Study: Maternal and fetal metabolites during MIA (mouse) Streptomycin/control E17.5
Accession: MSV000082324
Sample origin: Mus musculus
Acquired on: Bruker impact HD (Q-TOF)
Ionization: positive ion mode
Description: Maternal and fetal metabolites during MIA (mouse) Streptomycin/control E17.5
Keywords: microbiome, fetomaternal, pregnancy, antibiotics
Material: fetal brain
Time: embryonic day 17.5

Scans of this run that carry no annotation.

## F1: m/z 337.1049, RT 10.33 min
**HIGH (>50%)** 337.1059
**LOW (<10%)** 255.2114,255.8778,280.2663,283.1299,293.0149,295.9268,296.9683,320.3072,335.1602

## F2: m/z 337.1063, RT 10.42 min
**HIGH (>50%)** 337.1045
**MID (10-50%)** 195.1290
**LOW (<10%)** 153.8450,224.1187,270.8537,270.9736,291.1437,301.1702,306.9204,321.3067

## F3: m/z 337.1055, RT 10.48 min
**HIGH (>50%)** 337.1059
**MID (10-50%)** 335.2518
**LOW (<10%)** 135.0023,212.8696,255.8693,257.2240,272.8841,286.9054,311.8633

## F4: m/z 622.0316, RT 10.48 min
**HIGH (>50%)** 622.0273
**MID (10-50%)** 274.9317,619.3606
**LOW (<10%)** 289.9444,305.2054,327.3434,331.9491,540.0024,558.0222,620.3759

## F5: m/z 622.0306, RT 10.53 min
**HIGH (>50%)** 622.0259
**MID (10-50%)** 540.0073,619.3561
**LOW (<10%)** 117.0884,243.9517,276.1963,285.9525,463.3414,504.3664,620.3755

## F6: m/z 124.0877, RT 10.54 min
**HIGH (>50%)** 124.0877
**LOW (<10%)** 115.9357

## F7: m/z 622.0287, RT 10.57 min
**HIGH (>50%)** 622.0253
**MID (10-50%)** 619.3621
**LOW (<10%)** 210.9253,373.9582,393.9728,494.0020,540.0012,573.3578,619.4721,620.3848

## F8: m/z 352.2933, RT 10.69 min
**HIGH (>50%)** 184.0750,264.2697
**MID (10-50%)** 185.0757,265.2734,343.2949
**LOW (<10%)** 93.0698,124.9998,239.2424,338.2725,343.7925

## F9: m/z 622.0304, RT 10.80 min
**HIGH (>50%)** 622.0265
**MID (10-50%)** 619.3701,620.3683
**LOW (<10%)** 212.9167,247.9316,254.9764,290.9259,351.9615,477.9934,619.4332

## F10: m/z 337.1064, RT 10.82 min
**HIGH (>50%)** 337.1041
**MID (10-50%)** 153.0930,197.0859,256.9244,291.1772,300.0637
**LOW (<10%)** 183.1013,184.0998,248.8856,335.2156

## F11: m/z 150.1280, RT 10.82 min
**HIGH (>50%)** 150.1250
**MID (10-50%)** 135.1096
**LOW (<10%)** 132.1069

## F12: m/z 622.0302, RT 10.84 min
**HIGH (>50%)** 622.0257
**MID (10-50%)** 619.3687,620.3674
**LOW (<10%)** 184.9673,266.9270,287.9530,329.9543,540.0132,564.3945,588.3862

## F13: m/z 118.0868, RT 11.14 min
**HIGH (>50%)** 118.0865
**LOW (<10%)** 76.9322

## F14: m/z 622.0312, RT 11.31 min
**HIGH (>50%)** 619.3635,622.0322
**MID (10-50%)** 117.0951,243.9458,455.9828,504.3377,558.0212,573.3641,620.3693
**LOW (<10%)** 247.8329

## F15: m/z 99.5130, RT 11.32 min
**HIGH (>50%)** 88.0057,97.0110,98.0073
**MID (10-50%)** 89.0059

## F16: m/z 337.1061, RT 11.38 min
**HIGH (>50%)** 337.1061
**MID (10-50%)** 279.0912,318.1121,335.1925,335.2224
**LOW (<10%)** 107.0880,125.0718,209.1921,241.0773,319.2866

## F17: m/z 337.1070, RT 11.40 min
**HIGH (>50%)** 337.1077
**MID (10-50%)** 241.0804,319.2479
**LOW (<10%)** 97.1016,140.1541,147.0778,207.0937,220.1807,257.1459,335.2277

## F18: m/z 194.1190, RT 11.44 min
**HIGH (>50%)** 194.1218
**MID (10-50%)** 135.0435
**LOW (<10%)** 85.0971,151.1024,152.1489,169.0743,172.8464,172.9744

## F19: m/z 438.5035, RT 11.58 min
**HIGH (>50%)** 438.5034
**LOW (<10%)** 163.0227,175.0001,181.0214,184.9926,198.0950,240.0996,313.1729,367.2152,404.7519

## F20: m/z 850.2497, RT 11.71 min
**HIGH (>50%)** 355.0710,359.0321,371.1007
**MID (10-50%)** 184.0763,225.0438,285.0105,299.0618,356.0739,372.1042,445.1211

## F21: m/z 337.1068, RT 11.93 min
**HIGH (>50%)** 337.1049
**MID (10-50%)** 90.0618,97.1034,175.9945,230.1002
**LOW (<10%)** 190.9038,223.1022,261.1841,335.1578,335.1908

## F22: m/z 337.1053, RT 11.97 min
**HIGH (>50%)** 337.1044
**MID (10-50%)** 335.2226
**LOW (<10%)** 157.0527,172.0858,277.1759,308.0560,308.2699,329.9803,334.2180,335.1142

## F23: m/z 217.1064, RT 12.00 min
**HIGH (>50%)** 217.1043
**MID (10-50%)** 100.0826,174.9523,175.9678,176.9510
**LOW (<10%)** 80.9407,159.9950,174.0476,194.9979,214.0522

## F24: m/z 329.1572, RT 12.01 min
**HIGH (>50%)** 329.1594
**MID (10-50%)** 128.0912,207.1178,262.9008,263.8900,264.8910,281.8966,327.2535
**LOW (<10%)** 227.1792,265.8875

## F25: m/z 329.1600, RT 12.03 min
**HIGH (>50%)** 329.1606
**MID (10-50%)** 116.9770,188.0300,240.8756,253.9098
**LOW (<10%)** 149.0587,245.8843,263.8922,307.1743,327.3897

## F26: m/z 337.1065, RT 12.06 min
**HIGH (>50%)** 337.1042
**MID (10-50%)** 161.0800,288.7194,317.1492,317.2086,319.2310
**LOW (<10%)** 131.0906,295.0521,330.0109,335.1185

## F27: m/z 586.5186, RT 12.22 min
**HIGH (>50%)** 586.5186
**LOW (<10%)** 118.9729,282.2924,292.2229,505.5385,509.1215,520.5067,523.2440,582.8665,583.2658

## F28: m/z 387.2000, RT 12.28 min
**HIGH (>50%)** 387.1989
**MID (10-50%)** 341.1975,385.2563,385.2977
**LOW (<10%)** 283.1436,303.1686,334.1634,368.2446,384.7020,385.2213

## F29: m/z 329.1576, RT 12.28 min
**HIGH (>50%)** 329.1570
**MID (10-50%)** 224.8669,233.8927,252.9162,262.9031,263.8933,281.8758,327.2345
**LOW (<10%)** 90.9753,261.8968

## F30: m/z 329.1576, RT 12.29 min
**HIGH (>50%)** 329.1562
**MID (10-50%)** 90.9746,120.0844,124.0869,281.9034,283.1479,286.9228,307.2036,327.1517,327.2527

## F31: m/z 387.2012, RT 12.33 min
**HIGH (>50%)** 387.2009
**MID (10-50%)** 341.1947,385.2479
**LOW (<10%)** 160.9874,173.0701,216.9306,265.1784,325.1704,351.9119,366.9993

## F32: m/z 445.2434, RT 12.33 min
**HIGH (>50%)** 445.2430
**MID (10-50%)** 443.2929,443.3320
**LOW (<10%)** 138.0529,173.9209,353.2409,387.7446,399.2752,403.1905,406.9775

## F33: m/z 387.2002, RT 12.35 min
**HIGH (>50%)** 387.2003
**MID (10-50%)** 385.2614,385.3017
**LOW (<10%)** 149.9455,154.0226,256.1218,332.0276,341.1978,341.3047,385.2261

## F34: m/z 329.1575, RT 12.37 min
**HIGH (>50%)** 329.1545
**MID (10-50%)** 158.9661,245.8793,251.0368,253.9030,263.9012,281.9116,283.1565,286.9128,304.9195

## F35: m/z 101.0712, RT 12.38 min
**HIGH (>50%)** 101.0700
**LOW (<10%)** 100.0793

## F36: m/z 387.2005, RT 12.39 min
**HIGH (>50%)** 385.2590,387.2007
**MID (10-50%)** 83.0847,325.7569
**LOW (<10%)** 283.1598,295.1771,312.1783,341.1858,384.2845,385.3224

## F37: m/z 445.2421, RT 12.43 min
**HIGH (>50%)** 445.2437
**MID (10-50%)** 443.2933
**LOW (<10%)** 231.2311,256.8866,287.9470,299.1521,376.8302,397.9508,399.2305,400.2027

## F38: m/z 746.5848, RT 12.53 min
**HIGH (>50%)** 184.0754,605.5509,746.5746
**MID (10-50%)** 87.0444,308.2979,361.2750,606.5541,744.1675
**LOW (<10%)** 607.5576,744.4995

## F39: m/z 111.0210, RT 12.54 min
**HIGH (>50%)** 97.0106,109.0204
**MID (10-50%)** 78.9989,88.0053,98.0093,106.0165
**LOW (<10%)** 88.0969,98.8629,107.0131

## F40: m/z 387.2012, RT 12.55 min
**HIGH (>50%)** 385.2576,387.2035
**MID (10-50%)** 385.2159
**LOW (<10%)** 79.0549,174.0564,218.9029,318.9922,345.7886,369.0303,383.2878

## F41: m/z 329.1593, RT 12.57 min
**HIGH (>50%)** 329.1602
**MID (10-50%)** 82.9452,91.9823,158.9636,195.0415,235.9970,262.8958,263.8905,281.8949,327.1703

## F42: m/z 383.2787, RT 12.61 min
**HIGH (>50%)** 383.2836
**MID (10-50%)** 87.0449,297.7050
**LOW (<10%)** 205.9759,217.0683,257.0417,291.1818,294.1288,361.8136,381.3159

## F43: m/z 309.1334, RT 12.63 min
**HIGH (>50%)** 309.1299
**MID (10-50%)** 107.9259,131.0862,240.9755,245.9670,268.3090,293.1507,307.0070
**LOW (<10%)** 90.9786,163.1086

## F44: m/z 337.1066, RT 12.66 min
**HIGH (>50%)** 337.1071
**MID (10-50%)** 135.0038,248.9715,253.1822,335.2247
**LOW (<10%)** 80.9474,272.9798,288.8799,313.8593,321.3169

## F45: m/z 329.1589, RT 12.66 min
**HIGH (>50%)** 329.1592
**MID (10-50%)** 135.0029,195.8717,212.8764,258.8920,286.8946,286.9924,311.2341,327.1494,327.3496

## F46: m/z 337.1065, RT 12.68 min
**HIGH (>50%)** 337.1108
**MID (10-50%)** 245.9238,335.2263
**LOW (<10%)** 123.0424,127.0191,136.0061,151.9830,235.1287,289.1496,335.0570

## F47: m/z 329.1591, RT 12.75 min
**HIGH (>50%)** 329.1612
**MID (10-50%)** 90.9775,143.1476,158.9692,230.8937,258.8876,263.8860,280.9093,281.8971,283.1548

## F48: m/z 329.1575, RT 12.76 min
**HIGH (>50%)** 329.1590
**MID (10-50%)** 263.8918,281.8923
**LOW (<10%)** 90.9805,183.0515,192.1144,201.8943,237.9181,259.8947,265.8903

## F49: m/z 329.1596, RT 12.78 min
**HIGH (>50%)** 329.1604
**MID (10-50%)** 90.9773,135.0045,265.8900,281.9094
**LOW (<10%)** 149.0678,174.9859,214.8708,235.8732,284.9025

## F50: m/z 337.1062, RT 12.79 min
**HIGH (>50%)** 337.1017
**MID (10-50%)** 135.0049,185.8970,207.1388,252.1350,267.9488,275.1139,279.1195,335.2161
**LOW (<10%)** 138.0889

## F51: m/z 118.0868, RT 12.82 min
**HIGH (>50%)** 118.0870
**LOW (<10%)** 78.0358

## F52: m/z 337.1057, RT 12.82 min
**HIGH (>50%)** 337.1063
**MID (10-50%)** 156.9843,306.7497
**LOW (<10%)** 135.0610,141.1678,190.9045,206.0690,219.0714,256.8832,261.2605

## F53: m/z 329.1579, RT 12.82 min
**HIGH (>50%)** 329.1578
**MID (10-50%)** 253.9079,281.9012,283.1472
**LOW (<10%)** 80.9478,134.0224,134.9879,176.0851,191.8713,286.3163

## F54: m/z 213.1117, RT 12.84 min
**HIGH (>50%)** 213.1121
**MID (10-50%)** 130.0891
**LOW (<10%)** 126.0191,128.1461,170.1897

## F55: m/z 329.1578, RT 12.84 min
**HIGH (>50%)** 329.1544
**MID (10-50%)** 158.9634,232.8926,248.9009,263.8773,280.9109,281.8985,283.1190,283.1427,291.9288

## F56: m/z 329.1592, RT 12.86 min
**HIGH (>50%)** 329.1570
**MID (10-50%)** 90.9782,132.9885,158.9633,178.0750,230.8998,262.9032,263.8932,279.9030,281.9003

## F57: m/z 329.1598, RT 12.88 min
**HIGH (>50%)** 329.1580
**MID (10-50%)** 135.0035,191.9075,235.9024,263.8914,264.8903,281.9016,283.1574,327.1751
**LOW (<10%)** 221.8712

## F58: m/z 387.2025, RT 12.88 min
**HIGH (>50%)** 387.2018
**MID (10-50%)** 381.9074,385.2560
**LOW (<10%)** 130.0486,163.0091,184.8655,190.9621,325.2267,330.3502,341.2030

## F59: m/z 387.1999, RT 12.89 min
**HIGH (>50%)** 387.2026
**MID (10-50%)** 385.2557
**LOW (<10%)** 149.0163,246.9478,285.8239,322.0262,340.9856,341.1921,343.2054,379.9430

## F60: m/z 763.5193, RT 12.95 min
**HIGH (>50%)** 101.0714,184.0752
**MID (10-50%)** 760.5888,761.5881
**LOW (<10%)** 102.0740,125.0001,185.0776,763.5165

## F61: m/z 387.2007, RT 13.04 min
**HIGH (>50%)** 385.2523,387.2008
**MID (10-50%)** 80.9511,339.2334,341.1892,385.2908
**LOW (<10%)** 133.9757,136.0413,331.2965,384.9041

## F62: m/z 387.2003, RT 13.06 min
**HIGH (>50%)** 387.1972
**MID (10-50%)** 283.1523,341.1907,385.2560
**LOW (<10%)** 80.9468,123.0984,137.1414,338.8874,384.6812,385.1956

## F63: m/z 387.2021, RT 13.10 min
**HIGH (>50%)** 385.2557,387.2005
**LOW (<10%)** 80.9478,218.8621,222.2224,284.1575,341.1989,342.7714,370.9608,380.7111

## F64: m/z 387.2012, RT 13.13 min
**HIGH (>50%)** 387.2032
**MID (10-50%)** 341.1942,385.2601
**LOW (<10%)** 158.0221,218.9238,226.8909,252.8706,342.1801,344.0703,385.1768

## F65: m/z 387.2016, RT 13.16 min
**HIGH (>50%)** 387.2013
**MID (10-50%)** 385.2540
**LOW (<10%)** 124.0779,135.0042,198.8704,216.9232,265.2527,283.1536,297.9705,341.2002

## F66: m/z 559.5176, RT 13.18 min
**HIGH (>50%)** 559.5189
**LOW (<10%)** 87.0422,133.0848,457.2735,491.2820,515.3130,556.3643,556.4029,557.3579,557.4857

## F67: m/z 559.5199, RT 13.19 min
**HIGH (>50%)** 559.5176
**LOW (<10%)** 80.9499,87.0417,445.1857,474.9950,515.3253,529.0328,556.4531,557.2982,557.3682

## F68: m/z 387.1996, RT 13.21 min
**HIGH (>50%)** 387.1992
**MID (10-50%)** 385.2577
**LOW (<10%)** 97.0680,133.0706,181.9493,218.9227,226.9352,320.1783,341.1189,341.2003

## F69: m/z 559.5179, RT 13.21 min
**HIGH (>50%)** 559.5184
**LOW (<10%)** 158.9689,206.1423,226.0183,280.2757,313.2094,515.3227,535.9882,544.4909,557.3462

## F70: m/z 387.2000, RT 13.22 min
**HIGH (>50%)** 387.1987
**MID (10-50%)** 80.9486,341.1931,385.2654
**LOW (<10%)** 90.9737,148.9891,158.9661,260.9427,297.1518,349.2497

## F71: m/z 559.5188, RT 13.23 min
**HIGH (>50%)** 559.5181
**LOW (<10%)** 110.0644,226.9481,309.2128,390.8901,515.3208,556.3700,556.4136,557.3771,557.7357

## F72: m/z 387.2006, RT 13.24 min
**HIGH (>50%)** 387.1997
**MID (10-50%)** 385.2115,385.2577,385.2932
**LOW (<10%)** 135.0044,216.9254,225.0350,314.3443,341.1921,346.9806

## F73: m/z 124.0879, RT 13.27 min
**HIGH (>50%)** 124.0876
**MID (10-50%)** 123.9646
**LOW (<10%)** 123.0551,123.0894,124.0466

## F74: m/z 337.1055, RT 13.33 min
**HIGH (>50%)** 337.1066
**MID (10-50%)** 166.9699,335.2220
**LOW (<10%)** 135.0060,142.1213,206.9879,270.9798,278.1117,329.9745,331.9852

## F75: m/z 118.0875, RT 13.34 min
**HIGH (>50%)** 118.0871
**LOW (<10%)** 94.9445

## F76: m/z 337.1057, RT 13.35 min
**HIGH (>50%)** 337.1073
**MID (10-50%)** 135.0060,270.9736
**LOW (<10%)** 127.1401,135.9700,199.0855,200.1334,207.1374,279.2748,319.2813

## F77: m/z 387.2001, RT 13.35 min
**HIGH (>50%)** 385.2627,387.1960
**MID (10-50%)** 80.9475,135.0044,218.9244,341.1974
**LOW (<10%)** 176.9781,236.9969,283.3078,385.1387

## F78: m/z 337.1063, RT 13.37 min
**HIGH (>50%)** 337.1044
**LOW (<10%)** 80.9483,119.9531,134.9948,135.0130,269.8239,319.2209,335.0382,335.1809,335.2087

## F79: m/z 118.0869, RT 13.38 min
**HIGH (>50%)** 118.0844
**MID (10-50%)** 117.9577,117.9807
**LOW (<10%)** 116.9699

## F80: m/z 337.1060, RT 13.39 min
**HIGH (>50%)** 337.1073
**MID (10-50%)** 335.2206
**LOW (<10%)** 135.0043,151.0971,226.9055,235.1247,277.2934,327.8181,335.1301,335.2512

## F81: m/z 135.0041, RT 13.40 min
**HIGH (>50%)** 135.0038
**MID (10-50%)** 102.0112,123.9657
**LOW (<10%)** 117.9597,121.0903

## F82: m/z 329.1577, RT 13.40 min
**HIGH (>50%)** 329.1544
**MID (10-50%)** 90.9789,158.9620,212.8804,263.8923,283.1525
**LOW (<10%)** 135.0036,162.9992,192.9064,230.8884

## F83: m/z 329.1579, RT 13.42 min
**HIGH (>50%)** 329.1608
**MID (10-50%)** 90.9772,158.9681,245.8790,253.9020,263.8934,281.9121
**LOW (<10%)** 88.0731,222.9053,281.9716

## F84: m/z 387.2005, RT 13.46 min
**HIGH (>50%)** 387.1987
**MID (10-50%)** 216.9326,385.2563
**LOW (<10%)** 141.0653,218.9795,341.1891,341.2180,344.9960,364.8157,385.2048

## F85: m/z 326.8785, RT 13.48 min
**HIGH (>50%)** 90.9794,158.9662
**MID (10-50%)** 190.9025,261.8991,263.8912,279.0698,279.8972,284.9059,286.9908,302.9255

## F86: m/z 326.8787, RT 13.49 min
**HIGH (>50%)** 90.9754,158.9647,261.8968,262.9028
**MID (10-50%)** 132.9910,263.8914,279.8959,284.9109,325.1689,325.2685

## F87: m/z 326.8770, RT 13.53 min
**HIGH (>50%)** 90.9782,243.8859,263.8968
**MID (10-50%)** 84.0771,158.9662,245.8748,251.9130,258.8918,261.9004,279.9137

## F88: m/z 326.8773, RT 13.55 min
**HIGH (>50%)** 90.9762,158.9657,279.9056
**MID (10-50%)** 159.9727,245.9009,251.9099,260.9700,279.7884,279.8560,313.1455

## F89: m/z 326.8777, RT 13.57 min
**HIGH (>50%)** 158.9673,279.9084
**MID (10-50%)** 90.9787,120.9863,238.8917,251.9128,261.8947,263.8909,279.8235,284.9124

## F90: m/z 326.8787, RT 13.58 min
**HIGH (>50%)** 158.9631
**MID (10-50%)** 90.9771,115.9651,116.9734,233.1419,233.9038,260.9505,263.8958,279.9081,281.9009

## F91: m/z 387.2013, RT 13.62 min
**HIGH (>50%)** 387.2000
**MID (10-50%)** 80.9476,341.1925,385.2573
**LOW (<10%)** 82.9491,130.9728,135.0035,175.0044,341.1587,385.1891

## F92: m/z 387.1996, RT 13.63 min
**HIGH (>50%)** 387.2025
**MID (10-50%)** 80.9494,216.9280,341.2014,385.2600
**LOW (<10%)** 185.8785,309.1042,321.0245,385.1031,385.2944

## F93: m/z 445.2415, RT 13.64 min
**HIGH (>50%)** 445.2453
**LOW (<10%)** 83.0523,133.0851,149.0647,205.0045,226.9550,303.0623,399.2471,443.2290,443.3364

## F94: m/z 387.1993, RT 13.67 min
**HIGH (>50%)** 385.2565,387.2008
**MID (10-50%)** 385.2998
**LOW (<10%)** 78.9591,136.0079,216.9205,328.3417,339.8917,341.1963,385.1981

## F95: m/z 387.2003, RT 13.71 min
**HIGH (>50%)** 387.2000
**MID (10-50%)** 385.2576,385.2984
**LOW (<10%)** 216.9277,229.1403,339.3552,341.1870,345.2310,384.7212,384.9902

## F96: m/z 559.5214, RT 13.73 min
**HIGH (>50%)** 559.5191
**LOW (<10%)** 90.9753,157.1205,158.9666,207.9462,208.0817,226.9509,383.2291,398.9304,557.3621

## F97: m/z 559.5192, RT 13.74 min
**HIGH (>50%)** 559.5181
**LOW (<10%)** 99.0833,135.0042,156.9535,226.9509,363.7951,408.2687,457.2841,515.3154,556.3674

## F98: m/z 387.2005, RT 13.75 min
**HIGH (>50%)** 385.2552,387.2004
**MID (10-50%)** 80.9465
**LOW (<10%)** 172.0355,202.1337,206.8239,218.8612,333.0145,339.3466,385.1738

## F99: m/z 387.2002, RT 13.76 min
**HIGH (>50%)** 387.2000
**MID (10-50%)** 385.2534
**LOW (<10%)** 163.0010,207.9800,216.8273,216.9278,270.8883,284.1533,353.1748,366.9799

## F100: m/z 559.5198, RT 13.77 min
**HIGH (>50%)** 559.5167
**LOW (<10%)** 87.0435,138.9137,221.8712,226.1212,270.9804,342.7806,515.3213,517.1865,556.3657
